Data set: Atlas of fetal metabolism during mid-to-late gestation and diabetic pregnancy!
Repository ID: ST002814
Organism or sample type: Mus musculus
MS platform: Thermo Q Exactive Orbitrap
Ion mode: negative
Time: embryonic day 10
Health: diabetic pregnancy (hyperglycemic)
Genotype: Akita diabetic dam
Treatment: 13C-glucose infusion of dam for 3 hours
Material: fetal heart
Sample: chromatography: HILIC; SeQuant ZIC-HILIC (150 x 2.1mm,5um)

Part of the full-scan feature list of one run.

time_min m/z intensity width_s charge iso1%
5.47 166.0213 1.7e4 15 - -
5.47 76.0106 1.6e4 28 - -
5.52 198.9988 3.5e5 290 - -
5.52 152.9944 3.5e5 44 - -
5.52 187.0599 2.5e5 44 1 10
5.52 576.1617 1.7e5 41 1 30
5.52 643.0901 9.6e4 44 - -
5.52 199.0770 9.2e4 50 - -
5.52 199.0145 8.7e4 13 - -
5.52 217.1071 8.0e4 53 - -
5.52 611.1720 6.0e4 41 - -
5.52 116.0839 5.0e4 28 - -
5.52 297.0139 4.3e4 53 - -
5.52 437.0381 4.2e4 50 - -
5.52 116.0744 4.1e4 13 - -
5.52 116.0660 3.7e4 28 - -
5.52 280.0680 3.5e4 44 - -
5.52 102.0627 2.8e4 98 - -
5.52 116.0785 2.6e4 25 - -
5.52 236.0919 2.4e4 31 - -
5.52 315.0022 2.4e4 22 - -
5.52 630.0988 2.0e4 16 - -
5.52 225.0757 2.0e4 47 - -
5.52 255.0503 1.8e4 35 - -
5.52 116.0535 1.6e4 19 - -
5.52 141.0544 1.5e4 50 - -
5.57 221.0186 4.5e5 53 1 5
5.57 199.0477 3.1e5 37 - -
5.57 199.0084 2.9e5 28 - -
5.57 243.0615 1.9e5 38 1 12
5.57 632.1497 9.8e4 38 - -
5.57 832.1958 8.6e4 38 - -
5.57 854.1769 3.4e4 31 - -
5.57 387.1052 3.1e4 38 - -
5.57 363.1054 2.1e4 31 - -
5.57 239.0166 2.1e4 31 - -
5.57 145.1220 2.0e4 69 - -
5.57 85.0029 2.0e4 69 - -
5.57 417.1529 1.9e4 22 - -
5.63 485.2810 1.2e5 25 - -
5.63 215.0550 9.6e4 44 - -
5.63 265.0089 9.2e4 53 - -
5.63 411.1280 8.8e4 56 - -
5.63 443.0451 8.1e4 38 - -
5.63 116.0561 6.1e4 22 - -
5.63 112.9596 5.8e4 214 - -
5.63 353.0400 5.6e4 31 - -
5.63 510.1493 3.4e4 41 - -
5.63 254.9945 3.2e4 44 - -
5.63 212.0920 2.8e4 41 - -
5.63 375.0218 2.7e4 19 - -
5.63 220.1459 2.6e4 123 - -
5.63 184.9514 2.6e4 61 - -
5.63 377.0844 2.4e4 19 - -
5.63 221.0806 2.0e4 47 - -
5.63 412.1202 1.9e4 16 - -
5.63 163.0753 1.9e4 51 - -
5.63 139.9974 1.5e4 28 - -
5.68 105.0179 3.7e5 44 - -
5.68 349.0896 9.9e4 19 - -
5.68 116.0728 8.1e4 13 - -
5.68 261.0116 4.7e4 25 - -
5.68 198.9602 4.6e4 10 - -
5.68 128.0702 3.8e4 34 - -
5.68 157.0242 3.3e4 56 - -
5.68 373.1005 3.0e4 25 - -
5.68 556.1355 2.7e4 25 - -
5.68 164.9537 2.7e4 195 - -
5.68 422.1423 2.6e4 19 - -
5.68 166.0597 2.4e4 41 - -
5.68 286.9908 2.1e4 13 - -
5.68 178.0247 1.9e4 47 - -
5.73 233.0770 1.6e5 31 1 13
5.73 443.1060 1.5e5 25 1 20
5.73 152.5333 1.1e5 44 - -
5.73 150.0407 1.1e5 32 - -
5.73 420.1266 9.4e4 31 - -
5.73 388.0804 8.1e4 28 - -
5.73 379.1001 6.8e4 19 - -
5.73 184.9877 3.2e4 139 - -
5.73 480.1126 3.1e4 34 - -
5.73 621.2117 2.9e4 50 - -
5.73 437.1679 2.8e4 34 - -
5.73 432.1059 2.5e4 19 - -
5.73 285.1337 2.3e4 28 - -
5.73 569.1626 1.9e4 69 - -
5.78 189.0756 1.4e5 53 - -
5.78 127.0750 6.6e4 53 - -
5.78 267.0504 5.4e4 41 - -
5.78 436.1318 4.7e4 19 - -
5.78 125.0957 3.8e4 47 - -
5.78 425.1040 3.5e4 16 - -
5.78 598.1437 3.2e4 13 - -
5.78 438.1385 3.0e4 19 - -
5.78 245.0659 3.0e4 50 - -
5.78 151.0247 2.4e4 34 - -
5.78 529.1313 2.0e4 22 - -
5.78 166.0212 1.8e4 38 - -
5.78 114.9566 1.7e4 51 - -
5.78 80.0104 1.4e4 35 - -
5.83 124.0059 4.1e5 47 - -
5.83 93.0437 1.1e5 47 - -
5.83 373.0019 8.4e4 19 - -
5.83 173.0554 7.9e4 53 - -
5.83 143.0448 7.9e4 31 - -
5.83 165.0755 7.5e4 32 - -
5.83 250.0359 7.1e4 44 - -
5.83 296.0727 6.6e4 22 - -
5.83 398.0993 5.3e4 19 - -
5.83 364.0827 2.8e4 19 - -
5.83 182.9739 2.7e4 73 - -
5.83 166.9561 1.9e4 28 - -
5.83 126.0017 1.7e4 16 - -
5.83 180.9883 1.6e4 44 - -
5.83 241.0497 1.4e4 19 - -
5.89 480.1389 4.8e5 19 1 17
5.89 179.0338 4.7e5 44 1 12
5.89 239.5658 4.3e5 19 2 16
5.89 632.1714 1.2e5 117 - -
5.89 402.0924 9.4e4 19 - -
5.89 155.0102 8.5e4 19 - -
5.89 374.1018 8.3e4 22 1 25
5.89 140.9849 6.9e4 94 - -
5.89 502.1210 6.1e4 16 - -
5.89 356.0913 6.1e4 22 - -
5.89 329.0869 5.9e4 47 - -
5.89 294.9925 4.4e4 25 - -
5.89 114.0410 3.7e4 25 - -
5.89 114.0504 3.4e4 25 - -
5.89 230.0095 3.4e4 19 - -
5.89 192.0868 3.4e4 22 - -
5.89 173.0191 3.0e4 34 - -
5.89 208.0273 2.6e4 41 - -
5.89 209.0782 2.6e4 12 - -
5.89 312.1016 2.2e4 16 - -
5.89 247.1179 2.1e4 47 - -
5.89 138.0295 2.0e4 34 - -
5.89 215.0465 2.0e4 32 - -
5.89 166.0470 2.0e4 35 - -
5.89 149.0594 1.9e4 32 - -
5.89 148.0602 1.8e4 38 - -
5.89 238.0938 1.7e4 28 - -
5.89 114.0385 1.5e4 19 - -
5.89 187.0348 1.5e4 22 - -
5.89 121.0245 1.5e4 19 - -
5.94 170.9956 1.8e5 38 - -
5.94 143.0336 1.5e5 60 - -
5.94 206.0457 9.1e4 47 - -
5.94 282.0837 7.1e4 28 1 23
5.94 187.1075 6.8e4 31 - -
5.94 152.0200 6.5e4 35 - -
5.94 168.0766 5.8e4 34 - -
5.94 122.9661 3.8e4 44 - -
5.94 139.0056 2.8e4 44 - -
5.94 218.0215 2.8e4 22 - -
5.94 277.1286 2.3e4 16 - -
5.94 182.0197 1.9e4 44 - -
5.94 116.9270 1.7e4 25 - -
5.94 249.0610 1.7e4 15 - -
5.94 203.0200 1.4e4 19 - -
5.99 202.0474 3.2e5 25 1 10
5.99 391.1536 2.8e5 25 1 18
5.99 132.0288 2.1e5 35 - -
5.99 383.1213 1.5e5 22 1 18
5.99 413.1350 6.7e4 25 - -
5.99 242.0400 6.3e4 25 - -
5.99 420.1434 5.7e4 38 - -
5.99 193.0496 4.5e4 41 - -
5.99 784.1474 4.5e4 25 - -
5.99 114.0588 3.5e4 22 - -
5.99 258.1816 3.3e4 56 - -
5.99 205.0816 3.1e4 31 - -
5.99 377.1402 3.0e4 38 - -
5.99 114.0581 2.8e4 25 - -
5.99 594.2088 2.6e4 15 - -
5.99 405.1032 2.6e4 19 - -
5.99 195.0401 2.0e4 25 - -
5.99 263.0764 1.9e4 29 - -
5.99 286.1879 1.9e4 22 - -
5.99 106.0212 1.8e4 38 - -
5.99 195.0288 1.8e4 25 - -
5.99 308.0568 1.7e4 16 - -
5.99 188.9380 1.5e4 16 - -
6.04 352.0636 8.1e4 35 - -
6.04 215.1025 2.7e4 25 - -
6.04 172.9568 2.5e4 28 - -
6.04 180.0918 1.9e4 19 - -
6.04 167.0118 1.7e4 29 - -
6.04 283.0291 1.4e4 16 - -
6.10 128.0087 2.2e5 32 - -
6.10 151.0598 1.8e5 29 1 9
6.10 171.9988 5.9e4 45 - -
6.10 169.0492 3.7e4 61 - -
6.10 145.0604 3.4e4 31 - -
6.10 135.0222 2.8e4 45 - -
6.10 206.0310 2.4e4 25 - -
6.10 110.0345 1.9e4 35 - -
6.10 174.0761 1.9e4 38 - -
6.10 399.0953 1.8e4 13 - -
6.10 223.0600 1.8e4 16 - -
6.10 125.0594 1.5e4 38 - -
6.15 341.1708 1.9e5 22 1 17
6.15 215.0915 1.6e5 41 - -
6.15 155.0196 5.9e4 35 - -
6.15 363.1530 5.4e4 19 - -
6.15 212.0224 4.2e4 38 - -
6.15 141.0655 2.8e4 25 - -
6.15 304.0798 2.1e4 16 - -
6.15 201.0867 1.8e4 25 - -
6.15 522.2439 1.7e4 13 - -
6.15 193.0707 1.7e4 13 - -
6.20 252.1082 1.5e5 22 - -
6.20 185.0806 1.2e5 41 - -
6.20 120.0652 8.2e4 23 - -
6.20 417.1511 8.0e4 13 - -
6.20 88.0389 5.9e4 48 - -
6.20 185.0055 5.6e4 19 - -
6.20 323.0974 5.4e4 26 - -
6.20 436.1213 4.7e4 25 - -
6.20 339.1905 4.4e4 16 - -
6.20 154.0132 3.9e4 45 - -
6.20 552.2578 3.0e4 16 - -
6.20 270.0646 3.0e4 35 - -
6.20 295.0833 2.6e4 28 - -
6.20 121.0138 2.5e4 45 - -
6.20 211.0385 2.5e4 25 - -
6.20 241.0934 2.3e4 29 - -
6.20 206.1021 2.2e4 16 - -
6.20 168.0571 2.0e4 44 - -
6.20 159.0762 1.8e4 22 - -
6.20 304.1010 1.8e4 16 - -
6.20 234.0399 1.5e4 22 - -
6.20 185.1171 1.5e4 23 - -
6.25 229.0473 2.2e5 26 1 10
6.25 164.0374 2.0e5 42 - -
6.25 220.1180 1.6e5 26 1 9
6.25 158.1173 1.1e5 26 - -
6.25 99.0437 9.6e4 29 - -
6.25 277.0856 8.7e4 23 - -
6.25 327.1586 8.3e4 19 - -
6.25 141.0155 8.2e4 19 - -
6.25 135.0106 6.6e4 19 - -
6.25 262.1290 5.4e4 16 - -
6.25 401.1225 5.3e4 13 - -
6.25 336.0594 5.0e4 23 - -
6.25 203.1025 4.9e4 23 - -
6.25 90.9699 4.8e4 95 - -
6.25 144.9740 4.1e4 147 - -
6.25 160.0965 4.0e4 19 - -
6.25 263.1129 3.8e4 51 - -
6.25 299.0727 3.6e4 26 - -
6.25 123.9006 3.5e4 73 - -
6.25 224.9982 3.4e4 22 - -
6.25 290.0679 3.2e4 16 - -
6.25 184.9335 3.0e4 85 - -
6.25 83.0124 2.7e4 23 - -
6.25 383.2022 2.5e4 13 - -
6.25 264.0889 2.4e4 13 - -
6.25 259.1180 2.3e4 41 - -
6.25 166.0301 2.2e4 56 - -
6.25 254.0889 2.2e4 17 - -
6.25 204.0868 2.2e4 26 - -
6.31 372.1137 2.3e5 20 - -
6.31 362.0768 1.4e5 17 - -
6.31 155.0084 1.1e5 39 - -
6.31 180.5340 8.1e4 17 - -
6.31 416.1399 3.9e4 17 - -
6.31 94.9916 2.0e4 48 - -
6.31 158.0446 1.9e4 23 - -
6.31 142.9947 1.5e4 13 - -
6.31 178.1074 1.4e4 13 - -
6.36 315.0922 8.9e4 17 1 25
6.36 323.0781 3.9e4 13 - -
6.36 400.1085 3.3e4 20 - -
6.36 370.0981 3.2e4 13 - -
6.36 349.0813 2.8e4 13 - -
6.42 205.0705 1.6e5 17 - -
6.42 102.0546 1.5e5 254 - -
6.42 182.9912 7.6e4 33 - -
6.48 138.0385 2.9e5 42 - -
6.48 260.9796 2.2e5 13 - -
6.48 256.0586 6.8e4 23 - -
6.48 140.9179 5.2e4 23 - -
6.48 142.9158 5.0e4 20 - -
6.48 230.1025 4.8e4 16 - -
6.48 249.0972 4.0e4 13 - -
6.48 226.9954 3.1e4 23 - -
6.48 233.0658 3.1e4 49 - -
6.53 362.1019 4.5e5 20 1 14
6.53 80.9154 3.8e5 16 - -
6.53 208.9335 3.5e5 16 - -
6.53 318.0951 3.4e5 16 - -
6.53 78.9174 3.2e5 16 - -
6.53 146.0808 2.9e5 23 - -
6.53 236.0767 2.8e5 29 - -
6.53 217.1071 2.4e5 13 - -
6.53 156.0419 2.0e5 13 - -
6.53 159.0397 2.0e5 16 - -
6.53 155.9924 2.0e5 48 - -
6.53 245.1134 1.9e5 20 - -
6.53 111.0185 1.9e5 20 - -
6.53 210.9306 1.5e5 16 - -
6.53 224.0555 1.4e5 16 - -
6.53 146.0233 1.4e5 23 - -
6.53 209.0689 1.3e5 13 - -
6.53 650.1370 1.2e5 16 1 36
6.53 239.0028 1.2e5 19 - -
6.53 137.9852 1.2e5 51 - -
6.53 273.1007 1.1e5 19 - -
6.53 154.0243 9.6e4 16 - -
6.53 254.0326 9.5e4 16 - -
6.53 230.0711 8.7e4 13 - -
6.53 231.0865 8.3e4 23 - -
6.53 359.0743 8.1e4 13 - -
6.53 162.0394 8.1e4 19 - -
6.53 158.0389 7.6e4 16 - -
6.53 316.0598 7.4e4 13 - -
6.53 243.0267 7.3e4 13 - -
6.53 144.0288 6.5e4 19 - -
6.53 312.9075 6.4e4 13 - -
6.53 275.0973 6.1e4 16 - -
6.53 232.0687 5.9e4 13 - -
6.53 216.0866 5.8e4 20 - -
6.53 213.0761 5.7e4 51 - -
6.53 194.0942 5.5e4 16 - -
6.53 160.0237 5.4e4 20 - -
6.53 193.0343 4.8e4 120 - -
6.53 417.1785 4.5e4 23 - -
6.53 242.1027 4.5e4 23 - -
6.53 300.0386 4.4e4 13 - -
6.53 243.0865 4.4e4 60 - -
6.53 238.0711 4.2e4 16 - -
6.53 98.9606 4.1e4 42 - -
6.53 194.0445 3.9e4 20 - -
6.53 171.0399 3.6e4 22 - -
6.53 257.1025 3.6e4 20 - -
6.53 245.1026 3.4e4 29 - -
6.53 247.0815 3.4e4 80 - -
6.53 221.0656 3.2e4 19 - -
6.53 183.0290 3.2e4 23 - -
6.53 135.0701 3.2e4 45 - -
6.53 110.9743 3.2e4 29 - -
6.53 175.0235 3.1e4 26 - -
6.53 226.0710 2.9e4 23 - -
6.53 329.1235 2.8e4 57 - -
6.53 172.8292 2.8e4 16 - -
6.53 126.0295 2.8e4 29 - -
6.53 281.0870 2.7e4 16 - -
6.53 211.0602 2.7e4 23 - -
6.53 202.0711 2.6e4 64 - -
6.53 127.0499 2.6e4 20 - -
6.53 74.9605 2.4e4 13 - -
6.53 227.0552 2.4e4 58 - -
6.53 222.0764 2.4e4 29 - -
6.58 190.0134 4.9e5 23 - -
6.58 103.0022 3.8e5 26 - -
6.58 139.9831 3.3e5 16 - -
6.58 154.0608 2.9e5 19 - -
6.58 196.0639 2.8e5 29 - -
6.58 138.8740 2.6e5 13 - -
6.58 304.0151 2.5e5 16 - -
6.58 136.8761 2.4e5 13 - -
6.58 205.0742 1.8e5 16 - -
6.58 306.0121 1.6e5 16 - -
6.58 181.0277 1.4e5 42 - -
6.58 98.9723 1.3e5 16 - -
6.58 320.0916 1.3e5 29 - -
6.58 209.0576 1.1e5 16 - -
6.58 188.0917 1.0e5 22 - -
6.58 152.8822 9.7e4 16 - -
6.58 320.0761 9.7e4 19 - -
6.58 292.0040 9.0e4 16 - -
6.58 150.8851 8.6e4 16 - -
6.58 207.0500 8.1e4 19 - -
6.58 140.8711 7.7e4 13 - -
6.58 161.0554 7.7e4 16 - -
6.58 290.0061 7.7e4 16 - -
6.58 254.9801 7.6e4 16 - -
6.58 330.9180 7.2e4 13 - -
6.58 363.9706 7.0e4 16 - -
6.58 289.0686 6.8e4 16 - -
6.58 108.9005 6.7e4 32 - -
6.58 98.9541 6.7e4 13 - -
6.58 110.8974 6.7e4 23 - -
6.58 361.9737 6.6e4 16 - -
6.58 252.9409 6.5e4 19 - -
6.58 166.0167 6.3e4 16 - -
6.58 207.0709 6.1e4 16 - -
6.58 194.0309 5.8e4 16 - -
6.58 86.0359 5.5e4 13 - -
6.58 358.0900 5.0e4 13 - -
6.58 291.0650 4.8e4 16 - -
6.58 346.8899 4.7e4 26 - -
6.58 178.0246 4.7e4 42 - -
6.58 233.1021 4.3e4 74 - -
6.58 175.0713 4.1e4 16 - -
6.58 135.0338 4.0e4 45 - -
6.58 229.0707 3.9e4 42 - -
6.58 303.0012 3.6e4 13 - -
6.58 185.0208 3.5e4 16 - -
